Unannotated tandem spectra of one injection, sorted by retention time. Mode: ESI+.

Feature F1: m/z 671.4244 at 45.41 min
183.996 : 814 | 195.117 : 155 | 265.276 : 101 | 291.252 : 162 | 297.142 : 119 | 355.329 : 96 | 369.430 : 71 | 378.190 : 80 | 411.315 : 77 | 433.369 : 141 | 454.127 : 89 | 467.261 : 90 | 485.386 : 177 | 492.303 : 141 | 502.429 : 137 | 506.264 : 88 | 512.967 : 170 | 528.388 : 97 | 543.436 : 106 | 547.500 : 110 | 554.018 : 275 | 573.592 : 481 | 583.561 : 71 | 584.838 : 147 | 597.533 : 124 | 611.696 : 471 | 612.592 : 1000 | 613.796 : 136 | 615.307 : 94 | 625.976 : 106 | 629.265 : 72 | 635.021 : 265 | 639.584 : 127 | 653.274 : 111 | 654.300 : 333 | 663.613 : 198

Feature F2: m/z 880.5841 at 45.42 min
184.107 : 30 | 286.961 : 1000 | 556.677 : 141 | 625.413 : 155 | 697.612 : 47 | 704.532 : 30 | 712.788 : 20 | 722.625 : 23 | 807.654 : 21 | 820.613 : 34 | 821.695 : 299 | 862.736 : 45 | 863.598 : 61

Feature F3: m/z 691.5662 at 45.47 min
125.000 : 21 | 184.073 : 1000 | 185.077 : 270 | 186.077 : 125

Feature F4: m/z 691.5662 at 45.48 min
162.092 : 28 | 183.978 : 1000 | 185.034 : 215 | 186.028 : 67 | 255.120 : 21 | 309.169 : 21 | 359.025 : 26 | 361.274 : 29 | 449.394 : 52 | 450.862 : 36 | 454.456 : 24 | 468.191 : 60 | 486.326 : 25 | 509.616 : 31 | 519.433 : 25 | 546.909 : 28 | 559.635 : 31 | 563.231 : 24 | 564.584 : 24 | 573.505 : 27 | 574.425 : 31 | 578.357 : 26 | 585.551 : 61 | 609.614 : 24 | 634.326 : 29 | 673.580 : 145 | 674.933 : 149

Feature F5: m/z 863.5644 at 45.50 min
183.986 : 95 | 265.314 : 167 | 283.048 : 393 | 284.147 : 411 | 285.048 : 502 | 285.977 : 139 | 503.408 : 79 | 525.096 : 332 | 538.407 : 112 | 551.326 : 180 | 564.437 : 121 | 580.513 : 133 | 581.909 : 196 | 592.168 : 102 | 595.279 : 190 | 601.612 : 118 | 602.611 : 104 | 604.326 : 86 | 608.199 : 116 | 619.713 : 174 | 661.418 : 85 | 731.456 : 95 | 762.459 : 132 | 765.749 : 250 | 766.706 : 198 | 778.645 : 179 | 781.460 : 152 | 789.611 : 315 | 801.620 : 178 | 804.672 : 239 | 805.474 : 69 | 807.464 : 127 | 820.475 : 219 | 829.769 : 151 | 836.622 : 140 | 845.769 : 1000

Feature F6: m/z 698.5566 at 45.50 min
146.038 : 57 | 184.073 : 329 | 191.143 : 96 | 225.871 : 57 | 262.253 : 653 | 264.269 : 123 | 280.264 : 117 | 299.057 : 63 | 342.217 : 53 | 376.897 : 55 | 431.086 : 205 | 443.177 : 204 | 449.092 : 78 | 499.239 : 1000 | 555.309 : 87 | 620.327 : 66

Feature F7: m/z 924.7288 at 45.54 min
298.997 : 185 | 347.344 : 140 | 348.133 : 127 | 481.303 : 106 | 545.227 : 153 | 568.232 : 106 | 577.631 : 338 | 586.232 : 161 | 587.246 : 257 | 592.525 : 108 | 615.211 : 150 | 633.366 : 98 | 642.641 : 170 | 643.383 : 105 | 649.320 : 123 | 659.734 : 275 | 660.560 : 317 | 663.726 : 114 | 664.483 : 894 | 665.558 : 1000 | 667.356 : 216 | 668.159 : 185 | 682.550 : 239 | 683.578 : 279 | 706.600 : 318 | 707.413 : 252 | 739.553 : 138 | 762.488 : 327 | 763.404 : 239 | 772.056 : 125 | 822.432 : 111 | 846.306 : 118 | 850.790 : 181 | 897.366 : 136 | 906.404 : 466 | 907.495 : 410

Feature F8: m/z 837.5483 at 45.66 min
184.066 : 67 | 283.178 : 77 | 285.110 : 63 | 319.878 : 105 | 339.374 : 91 | 476.483 : 157 | 477.802 : 88 | 508.287 : 150 | 553.236 : 161 | 568.580 : 60 | 573.422 : 97 | 581.472 : 173 | 611.365 : 39 | 630.854 : 164 | 632.448 : 284 | 643.642 : 141 | 652.588 : 394 | 654.589 : 73 | 681.589 : 128 | 710.531 : 313 | 715.612 : 335 | 736.634 : 82 | 739.904 : 202 | 743.704 : 82 | 752.627 : 654 | 774.639 : 51 | 775.410 : 129 | 778.749 : 420 | 779.728 : 182 | 814.736 : 205 | 819.735 : 1000 | 820.840 : 61 | 834.411 : 88

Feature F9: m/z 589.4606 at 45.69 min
149.170 : 30 | 151.105 : 44 | 170.063 : 33 | 236.221 : 12 | 246.220 : 16 | 247.221 : 68 | 253.270 : 19 | 259.244 : 65 | 265.316 : 35 | 279.237 : 18 | 289.323 : 33 | 292.225 : 22 | 297.281 : 15 | 307.330 : 75 | 313.191 : 355 | 313.892 : 40 | 335.335 : 11 | 339.249 : 94 | 347.198 : 22 | 371.357 : 27 | 395.182 : 25 | 415.391 : 17 | 447.465 : 14 | 469.435 : 24 | 470.292 : 35 | 498.380 : 52 | 515.328 : 63 | 516.779 : 23 | 531.206 : 18 | 547.025 : 14 | 559.527 : 33 | 570.659 : 126 | 571.490 : 95 | 572.592 : 29 | 580.442 : 30 | 589.452 : 1000

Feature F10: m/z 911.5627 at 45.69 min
95.086 : 59 | 106.882 : 32 | 131.086 : 32 | 137.878 : 30 | 145.101 : 35 | 157.101 : 42 | 171.117 : 35 | 184.073 : 368 | 185.077 : 39 | 199.150 : 31 | 213.164 : 41 | 228.777 : 34 | 233.095 : 34 | 269.226 : 90 | 283.018 : 1000 | 283.239 : 42 | 283.848 : 32 | 284.022 : 252 | 285.023 : 189 | 293.225 : 155 | 295.242 : 31 | 311.236 : 341 | 340.291 : 42 | 341.304 : 434 | 367.262 : 402 | 385.270 : 42 | 395.315 : 59 | 451.296 : 36 | 594.409 : 33 | 629.533 : 50 | 651.529 : 350 | 657.349 : 65 | 669.531 : 88 | 834.448 : 39 | 846.419 : 32 | 911.560 : 262

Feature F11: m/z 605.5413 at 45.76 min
134.991 : 57 | 136.054 : 44 | 137.052 : 28 | 149.107 : 78 | 163.141 : 30 | 165.966 : 59 | 170.072 : 36 | 206.218 : 49 | 219.270 : 33 | 221.275 : 28 | 223.078 : 28 | 238.139 : 69 | 247.142 : 125 | 248.241 : 134 | 249.244 : 111 | 251.122 : 42 | 265.288 : 1000 | 266.147 : 797 | 267.203 : 366 | 278.264 : 28 | 321.295 : 227 | 322.362 : 400 | 323.320 : 172 | 325.357 : 70 | 339.284 : 36 | 342.313 : 45 | 349.176 : 45 | 417.228 : 28 | 512.652 : 30 | 531.638 : 160 | 549.594 : 100 | 560.318 : 32 | 561.497 : 41 | 584.294 : 32 | 587.514 : 83

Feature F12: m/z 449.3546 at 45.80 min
100.096 : 250 | 141.110 : 555 | 142.166 : 613 | 143.174 : 60 | 149.039 : 53 | 149.962 : 62 | 210.922 : 95 | 222.251 : 48 | 231.136 : 142 | 239.051 : 124 | 241.282 : 27 | 289.185 : 514 | 290.197 : 1000 | 291.142 : 714 | 308.277 : 23 | 317.272 : 95 | 332.347 : 55 | 336.999 : 36 | 346.885 : 64 | 351.183 : 113 | 358.258 : 136 | 359.049 : 32 | 367.173 : 58 | 379.153 : 192 | 389.365 : 288 | 391.330 : 102 | 393.230 : 197 | 402.278 : 32 | 408.220 : 59 | 411.406 : 87 | 413.690 : 84 | 418.153 : 26 | 431.436 : 817 | 433.151 : 186

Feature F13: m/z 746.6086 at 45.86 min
183.992 : 1000 | 184.994 : 149 | 266.192 : 31 | 364.208 : 152 | 384.370 : 23 | 477.302 : 34 | 482.527 : 21 | 548.638 : 20 | 564.632 : 34 | 627.495 : 21 | 633.457 : 29 | 687.781 : 36 | 703.500 : 37 | 704.630 : 27 | 711.433 : 36 | 728.094 : 38 | 729.685 : 81 | 733.969 : 22 | 738.501 : 35

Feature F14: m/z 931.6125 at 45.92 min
286.987 : 1000 | 288.010 : 24 | 399.284 : 24 | 469.406 : 72 | 470.382 : 91 | 471.368 : 94 | 483.590 : 81 | 484.498 : 97 | 485.553 : 83 | 547.521 : 32 | 565.400 : 41 | 566.475 : 22 | 620.740 : 29 | 627.509 : 68 | 633.471 : 33 | 645.423 : 23 | 649.380 : 66 | 653.579 : 28 | 667.545 : 54 | 671.774 : 30 | 687.506 : 32 | 688.573 : 30 | 689.673 : 72 | 737.260 : 32 | 769.577 : 68 | 782.398 : 37 | 855.528 : 25 | 869.682 : 25 | 872.134 : 49 | 873.338 : 25 | 895.674 : 123 | 899.885 : 40 | 903.112 : 24 | 913.624 : 233 | 914.629 : 80 | 921.791 : 22

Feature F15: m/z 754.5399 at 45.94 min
183.979 : 1000 | 185.108 : 56 | 222.086 : 97 | 270.272 : 24 | 272.189 : 23 | 479.447 : 23 | 545.306 : 29 | 549.256 : 29 | 571.586 : 62 | 572.818 : 53 | 598.380 : 30 | 631.670 : 58 | 667.562 : 29 | 677.602 : 27 | 694.509 : 29 | 695.534 : 98 | 696.607 : 93 | 712.613 : 41 | 720.954 : 22 | 722.686 : 39 | 723.579 : 49 | 735.598 : 40 | 736.621 : 117 | 737.499 : 91

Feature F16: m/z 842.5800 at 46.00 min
184.027 : 479 | 208.011 : 123 | 230.010 : 129 | 286.205 : 193 | 410.312 : 123 | 430.256 : 121 | 447.340 : 156 | 448.506 : 153 | 500.535 : 262 | 503.095 : 119 | 504.414 : 166 | 505.291 : 138 | 538.409 : 123 | 548.601 : 130 | 559.212 : 172 | 560.441 : 203 | 570.343 : 160 | 607.765 : 219 | 643.548 : 191 | 646.609 : 128 | 657.547 : 508 | 659.465 : 338 | 683.641 : 132 | 684.526 : 167 | 696.703 : 373 | 740.967 : 166 | 741.641 : 871 | 744.645 : 380 | 757.532 : 194 | 782.784 : 397 | 783.564 : 1000 | 786.353 : 105 | 806.650 : 122 | 807.821 : 107 | 816.373 : 122 | 824.335 : 345

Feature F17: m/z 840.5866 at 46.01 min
184.173 : 234 | 235.984 : 132 | 294.912 : 83 | 306.018 : 268 | 321.938 : 77 | 355.316 : 98 | 441.039 : 105 | 502.226 : 140 | 508.297 : 119 | 531.334 : 120 | 565.458 : 118 | 566.886 : 98 | 569.466 : 225 | 581.642 : 175 | 583.782 : 152 | 584.552 : 252 | 590.328 : 236 | 603.120 : 363 | 606.565 : 910 | 642.329 : 125 | 650.205 : 178 | 655.548 : 259 | 656.620 : 521 | 693.477 : 313 | 723.556 : 321 | 746.369 : 136 | 752.319 : 89 | 756.746 : 128 | 767.722 : 202 | 781.311 : 123 | 782.428 : 139 | 785.358 : 355 | 796.515 : 111 | 809.492 : 118 | 823.566 : 850 | 824.539 : 1000

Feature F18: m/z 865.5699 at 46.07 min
287.091 : 76 | 291.130 : 55 | 339.301 : 50 | 412.070 : 85 | 423.090 : 100 | 453.377 : 55 | 471.699 : 62 | 524.392 : 73 | 553.200 : 55 | 554.130 : 102 | 582.255 : 75 | 584.409 : 97 | 594.466 : 106 | 601.797 : 62 | 603.908 : 125 | 604.601 : 60 | 621.312 : 65 | 647.401 : 62 | 649.645 : 125 | 666.649 : 118 | 703.699 : 152 | 718.671 : 94 | 726.573 : 71 | 748.538 : 119 | 749.566 : 108 | 765.734 : 145 | 781.316 : 99 | 795.463 : 103 | 801.542 : 105 | 805.863 : 68 | 806.612 : 441 | 821.519 : 291 | 829.264 : 156 | 834.518 : 201 | 846.656 : 124 | 847.891 : 1000

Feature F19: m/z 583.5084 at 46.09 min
135.027 : 154 | 137.131 : 77 | 183.094 : 100 | 185.068 : 89 | 203.151 : 217 | 215.091 : 68 | 225.147 : 78 | 267.229 : 145 | 269.199 : 276 | 279.302 : 1000 | 280.211 : 74 | 281.348 : 241 | 285.285 : 164 | 305.231 : 70 | 345.272 : 81 | 351.277 : 108 | 419.401 : 78 | 421.344 : 67 | 425.484 : 121 | 428.151 : 98 | 429.320 : 259 | 443.087 : 73 | 445.508 : 100 | 491.510 : 499 | 492.701 : 83 | 493.528 : 153 | 495.499 : 78 | 509.593 : 239 | 510.570 : 114 | 523.211 : 84 | 523.947 : 68 | 524.651 : 67 | 525.462 : 84 | 537.488 : 74 | 547.551 : 91 | 565.619 : 810

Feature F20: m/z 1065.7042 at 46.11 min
326.102 : 61 | 444.983 : 85 | 488.031 : 176 | 500.471 : 88 | 525.516 : 185 | 565.424 : 399 | 719.472 : 57 | 752.713 : 132 | 756.293 : 113 | 767.307 : 161 | 824.011 : 57 | 829.438 : 223 | 830.556 : 67 | 840.853 : 146 | 852.852 : 58 | 853.659 : 161 | 903.629 : 1000 | 950.880 : 196 | 959.699 : 264 | 1021.611 : 233 | 1029.465 : 490 | 1034.554 : 102 | 1036.607 : 103 | 1040.616 : 319 | 1047.920 : 81

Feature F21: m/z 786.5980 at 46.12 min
184.095 : 1000 | 448.245 : 83 | 503.682 : 319 | 504.334 : 98 | 505.275 : 180 | 522.354 : 158 | 552.749 : 74 | 601.783 : 44 | 617.461 : 88 | 625.840 : 87 | 636.980 : 184 | 641.540 : 104 | 645.412 : 122 | 663.832 : 85 | 688.641 : 121 | 722.668 : 27 | 725.321 : 50 | 727.278 : 197 | 728.930 : 68 | 754.558 : 139 | 768.411 : 201 | 769.541 : 103

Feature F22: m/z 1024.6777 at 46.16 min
264.207 : 22 | 520.523 : 203 | 538.593 : 73 | 682.715 : 39 | 844.730 : 77 | 862.681 : 142 | 1006.713 : 1000 | 1007.727 : 24

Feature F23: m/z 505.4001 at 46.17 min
108.014 : 26 | 133.178 : 40 | 211.231 : 35 | 256.264 : 54 | 259.266 : 47 | 299.014 : 104 | 338.142 : 38 | 341.194 : 62 | 342.204 : 34 | 343.165 : 66 | 349.328 : 52 | 387.341 : 128 | 392.198 : 91 | 415.437 : 43 | 431.104 : 43 | 432.097 : 52 | 440.297 : 87 | 443.283 : 108 | 444.975 : 198 | 445.676 : 71 | 447.392 : 233 | 460.439 : 255 | 462.234 : 96 | 467.376 : 61 | 469.711 : 99 | 470.415 : 64 | 482.152 : 124 | 487.429 : 1000 | 488.331 : 461 | 490.455 : 63 | 496.970 : 281

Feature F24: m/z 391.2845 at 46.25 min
113.142 : 167 | 148.963 : 267 | 167.122 : 143 | 195.162 : 1000 | 275.241 : 164 | 279.166 : 298 | 317.277 : 159 | 331.278 : 300 | 365.280 : 246 | 373.302 : 509 | 374.354 : 288

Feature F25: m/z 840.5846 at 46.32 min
184.117 : 377 | 258.077 : 583 | 274.934 : 100 | 281.331 : 196 | 309.159 : 117 | 315.994 : 227 | 324.238 : 300 | 459.421 : 235 | 461.002 : 246 | 476.168 : 130 | 480.511 : 103 | 496.440 : 222 | 502.415 : 280 | 557.345 : 159 | 565.519 : 113 | 573.422 : 136 | 583.824 : 712 | 600.347 : 125 | 610.524 : 132 | 630.606 : 191 | 633.978 : 402 | 636.311 : 111 | 667.292 : 136 | 725.693 : 190 | 735.668 : 291 | 739.626 : 677 | 743.706 : 199 | 752.479 : 160 | 753.703 : 347 | 777.868 : 293 | 781.642 : 426 | 782.413 : 330 | 804.739 : 223 | 805.619 : 284 | 822.783 : 1000 | 823.598 : 101

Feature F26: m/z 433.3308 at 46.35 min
98.984 : 1000 | 149.023 : 40 | 208.953 : 240 | 210.950 : 302 | 212.946 : 36 | 320.918 : 65 | 322.916 : 45

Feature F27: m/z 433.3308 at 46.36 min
99.060 : 28 | 127.164 : 68 | 141.188 : 80 | 149.071 : 30 | 167.038 : 31 | 208.957 : 51 | 210.960 : 185 | 213.002 : 24 | 275.123 : 128 | 289.144 : 154 | 293.258 : 45 | 307.224 : 42 | 319.032 : 121 | 320.856 : 1000 | 321.971 : 91 | 322.889 : 820 | 323.963 : 46 | 335.203 : 28 | 373.284 : 37 | 415.418 : 77 | 416.376 : 55

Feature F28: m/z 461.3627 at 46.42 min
99.104 : 186 | 113.125 : 63 | 141.071 : 496 | 148.940 : 53 | 155.087 : 525 | 287.845 : 43 | 289.095 : 987 | 303.090 : 1000 | 307.160 : 240 | 321.195 : 203

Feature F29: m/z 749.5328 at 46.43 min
183.990 : 1000 | 184.983 : 247 | 185.993 : 66 | 313.342 : 34 | 359.326 : 50 | 364.312 : 65 | 365.326 : 72 | 385.259 : 70 | 386.235 : 33 | 390.217 : 98 | 391.257 : 92 | 393.448 : 67 | 467.285 : 40 | 533.613 : 43 | 545.443 : 34 | 561.476 : 55 | 563.668 : 89 | 564.638 : 427 | 567.330 : 48 | 577.553 : 560 | 578.599 : 45 | 590.771 : 64 | 603.558 : 46 | 609.579 : 43 | 625.684 : 36 | 651.538 : 232 | 652.512 : 39 | 688.584 : 40 | 689.469 : 40 | 690.657 : 45 | 691.608 : 77 | 692.703 : 34 | 694.273 : 52 | 731.622 : 314 | 732.490 : 169 | 733.497 : 101

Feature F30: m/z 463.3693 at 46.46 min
97.048 : 79 | 99.119 : 201 | 100.059 : 72 | 127.015 : 59 | 133.163 : 58 | 136.925 : 73 | 141.084 : 514 | 142.125 : 500 | 143.068 : 79 | 155.136 : 522 | 156.070 : 206 | 239.084 : 81 | 289.140 : 429 | 290.149 : 558 | 291.059 : 835 | 295.207 : 127 | 299.249 : 64 | 303.089 : 280 | 304.154 : 896 | 305.230 : 1000 | 307.199 : 158 | 309.166 : 272 | 313.203 : 102 | 322.202 : 59 | 323.251 : 188 | 343.248 : 68 | 351.155 : 262 | 377.349 : 82 | 404.129 : 84 | 405.439 : 68 | 421.140 : 88 | 427.324 : 193 | 428.408 : 78 | 433.336 : 65 | 445.373 : 838 | 446.402 : 65

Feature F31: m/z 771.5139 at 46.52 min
176.881 : 75 | 184.078 : 139 | 194.924 : 635 | 339.384 : 77 | 410.039 : 21 | 441.113 : 43 | 461.250 : 46 | 474.450 : 28 | 488.743 : 26 | 501.028 : 54 | 505.051 : 44 | 507.476 : 37 | 515.272 : 88 | 525.657 : 29 | 553.458 : 196 | 577.492 : 634 | 599.568 : 1000 | 600.443 : 27 | 615.419 : 33 | 617.703 : 135 | 631.125 : 39 | 673.421 : 60 | 679.642 : 77 | 697.796 : 94 | 747.475 : 27 | 753.367 : 38 | 769.337 : 61 | 771.511 : 518

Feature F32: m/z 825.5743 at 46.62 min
163.119 : 108 | 381.171 : 89 | 497.606 : 50 | 573.428 : 164 | 642.608 : 96 | 661.752 : 329 | 683.399 : 410 | 727.607 : 192 | 752.569 : 165 | 766.450 : 276 | 782.103 : 120 | 808.192 : 1000 | 809.431 : 303 | 820.697 : 245

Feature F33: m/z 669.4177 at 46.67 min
237.262 : 53 | 292.112 : 20 | 311.344 : 124 | 314.304 : 37 | 322.181 : 66 | 479.359 : 81 | 484.693 : 56 | 495.427 : 53 | 552.078 : 35 | 563.864 : 38 | 575.479 : 66 | 593.430 : 103 | 596.403 : 55 | 611.444 : 1000 | 612.480 : 169 | 615.582 : 90 | 636.425 : 149 | 651.474 : 178 | 652.132 : 39 | 652.757 : 40

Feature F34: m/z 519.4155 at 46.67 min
180.956 : 97 | 263.291 : 179 | 284.067 : 43 | 295.358 : 158 | 319.383 : 79 | 328.361 : 139 | 333.220 : 33 | 337.197 : 97 | 356.332 : 118 | 363.362 : 124 | 379.245 : 52 | 387.169 : 46 | 401.251 : 106 | 425.238 : 76 | 430.400 : 193 | 435.410 : 66 | 459.335 : 100 | 477.094 : 54 | 484.557 : 143 | 486.225 : 25 | 501.544 : 1000 | 502.451 : 217 | 504.387 : 240 | 510.701 : 165 | 512.150 : 133

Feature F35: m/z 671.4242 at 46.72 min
279.342 : 56 | 298.263 : 66 | 347.236 : 90 | 369.179 : 73 | 374.261 : 68 | 375.146 : 170 | 380.051 : 108 | 398.437 : 92 | 415.288 : 124 | 440.401 : 74 | 454.240 : 73 | 482.394 : 55 | 484.284 : 99 | 485.546 : 56 | 502.140 : 91 | 503.684 : 82 | 513.513 : 145 | 523.082 : 73 | 526.628 : 127 | 527.641 : 213 | 529.420 : 64 | 556.353 : 98 | 569.086 : 109 | 593.474 : 64 | 595.361 : 74 | 610.427 : 61 | 611.546 : 190 | 612.456 : 1000 | 613.489 : 774 | 614.469 : 140 | 615.490 : 64 | 626.559 : 139 | 634.578 : 145 | 636.765 : 89 | 653.573 : 462 | 654.481 : 458

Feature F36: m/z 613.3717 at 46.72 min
444.180 : 88 | 445.183 : 94 | 499.240 : 57 | 500.243 : 478 | 501.245 : 1000 | 556.306 : 55 | 557.308 : 254

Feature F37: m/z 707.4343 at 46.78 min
97.076 : 297 | 184.073 : 1000 | 185.077 : 210 | 186.077 : 75

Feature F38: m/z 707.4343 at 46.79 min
132.923 : 98 | 184.037 : 329 | 184.998 : 163 | 186.039 : 313 | 277.278 : 207 | 285.223 : 179 | 311.240 : 353 | 341.361 : 431 | 392.309 : 77 | 453.453 : 287 | 519.543 : 235 | 520.401 : 152 | 536.447 : 420 | 537.313 : 144 | 549.666 : 276 | 553.739 : 296 | 559.734 : 92 | 590.370 : 496 | 604.349 : 209 | 609.623 : 685 | 660.236 : 197 | 673.595 : 279 | 678.812 : 239 | 689.789 : 848 | 690.454 : 1000 | 691.614 : 282

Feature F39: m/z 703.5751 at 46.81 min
183.982 : 1000 | 185.013 : 28 | 503.343 : 34 | 507.277 : 24 | 573.712 : 35 | 643.279 : 34 | 662.269 : 25 | 667.495 : 20 | 676.694 : 29 | 685.630 : 206 | 686.477 : 33

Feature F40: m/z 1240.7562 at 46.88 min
353.113 : 104 | 520.081 : 25 | 556.402 : 44 | 562.360 : 34 | 594.595 : 59 | 614.178 : 51 | 627.616 : 407 | 652.444 : 52 | 675.437 : 44 | 688.519 : 47 | 733.736 : 52 | 777.054 : 52 | 798.553 : 132 | 806.715 : 120 | 892.747 : 96 | 949.454 : 1000 | 950.526 : 133 | 973.612 : 118 | 980.755 : 85 | 1104.161 : 26 | 1109.723 : 53 | 1165.059 : 44 | 1186.023 : 24 | 1204.652 : 64 | 1207.998 : 77 | 1211.166 : 35 | 1223.002 : 327

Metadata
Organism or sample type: Homo sapiens
Acquired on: LTQ Orbitrap Velos
Study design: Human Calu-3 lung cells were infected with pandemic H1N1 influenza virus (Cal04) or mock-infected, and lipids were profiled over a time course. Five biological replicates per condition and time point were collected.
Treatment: mock infection
Method: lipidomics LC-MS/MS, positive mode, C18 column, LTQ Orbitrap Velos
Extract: MPLEx chloroform/methanol, organic phase (lipids)
Strain: Calu-3
Time: 0 h
Material: cultured lung cells, lipid extract
Project: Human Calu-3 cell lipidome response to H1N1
